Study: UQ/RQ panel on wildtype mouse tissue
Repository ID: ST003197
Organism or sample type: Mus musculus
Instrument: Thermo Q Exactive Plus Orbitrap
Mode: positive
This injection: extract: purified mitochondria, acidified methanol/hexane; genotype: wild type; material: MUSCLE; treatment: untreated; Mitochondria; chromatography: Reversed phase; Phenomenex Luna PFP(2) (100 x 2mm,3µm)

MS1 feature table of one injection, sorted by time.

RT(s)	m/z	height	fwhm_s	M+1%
311	961.707	1.7e4	5	-
311	707.671	1.6e4	7	-
311	819.602	1.4e4	6	-
311	602.577	1.4e4	7	-
312	824.652	5.0e4	4	-
312	659.611	2.5e4	10	-
312	955.745	2.2e4	4	-
312	850.760	2.1e4	6	-
312	971.259	1.7e4	4	-
312	654.597	1.7e4	5	-
312	764.555	1.4e4	6	-
313	826.676	4.6e4	5	-
313	923.738	4.3e4	2	-
313	820.720	3.3e4	3	59
313	806.746	3.0e4	4	-
313	784.680	2.5e4	7	-
313	619.423	1.6e4	30	-
313	714.639	1.6e4	10	-
313	908.234	1.5e4	4	-
313	691.647	1.3e4	16	-
313	662.641	1.3e4	13	-
313	823.740	1.3e4	4	-
313	779.717	1.8e4	5	-
313	724.660	1.3e4	6	-
313	677.660	1.3e4	23	-
313	673.632	1.3e4	16	-
314	808.712	3.9e4	10	59
314	925.737	3.8e4	3	-
314	900.765	2.5e4	6	-
314	796.526	2.4e4	8	-
314	805.618	2.1e4	4	-
314	627.469	1.9e4	10	-
314	722.651	1.9e4	3	-
314	677.471	1.8e4	7	-
314	767.525	1.7e4	6	-
314	674.507	1.4e4	10	-
314	840.691	4.9e4	7	-
314	801.685	4.7e4	4	-
314	898.755	4.1e4	31	-
314	953.725	3.9e4	9	79
314	850.748	3.5e4	4	-
314	810.546	2.2e4	7	-
314	811.706	2.2e4	4	-
314	615.489	2.0e4	12	-
314	605.522	2.0e4	4	-
314	717.553	1.8e4	20	-
314	741.655	1.5e4	7	-
315	996.775	4.7e4	8	73
315	621.445	4.4e4	40	-
315	902.755	4.3e4	4	69
315	924.737	3.8e4	6	-
315	872.747	3.6e4	14	-
315	789.604	3.2e4	4	-
315	901.689	3.2e4	6	-
315	991.673	3.0e4	6	-
315	631.554	2.9e4	4	-
315	965.653	2.9e4	5	-
315	687.426	2.7e4	7	-
315	877.756	2.7e4	3	-
315	851.739	2.4e4	5	-
315	738.669	2.4e4	12	-
315	820.739	2.3e4	6	-
315	833.603	2.0e4	4	-
315	640.584	1.8e4	4	-
315	810.564	1.6e4	4	-
315	629.501	1.6e4	19	-
315	967.673	1.4e4	2	-
315	807.751	1.4e4	6	-
315	767.688	1.3e4	5	-
316	817.661	4.4e4	5	-
316	963.671	3.5e4	7	-
316	855.733	3.3e4	5	76
316	842.716	3.1e4	6	-
316	791.640	3.1e4	3	-
316	696.658	3.1e4	14	-
316	782.693	2.4e4	10	-
316	669.631	1.8e4	14	-
316	692.675	1.7e4	9	57
316	974.781	1.4e4	3	-
316	980.824	1.2e4	4	-
316	644.616	4.8e4	6	48
316	973.765	3.2e4	4	-
316	605.600	1.8e4	4	61
316	684.546	1.7e4	6	-
316	992.700	1.4e4	5	-
317	786.685	5.4e4	6	-
317	923.725	4.4e4	4	-
317	656.616	3.6e4	6	-
317	702.665	2.3e4	4	-
317	848.275	2.2e4	4	78
317	658.612	2.1e4	6	-
317	845.738	2.0e4	4	-
317	697.652	1.7e4	9	-
317	727.594	1.6e4	4	-
317	649.438	1.6e4	9	-
317	685.556	1.5e4	2	-
318	816.723	3.3e4	3	-
318	947.723	3.2e4	7	-
318	926.758	3.1e4	11	-
318	754.635	2.9e4	4	-
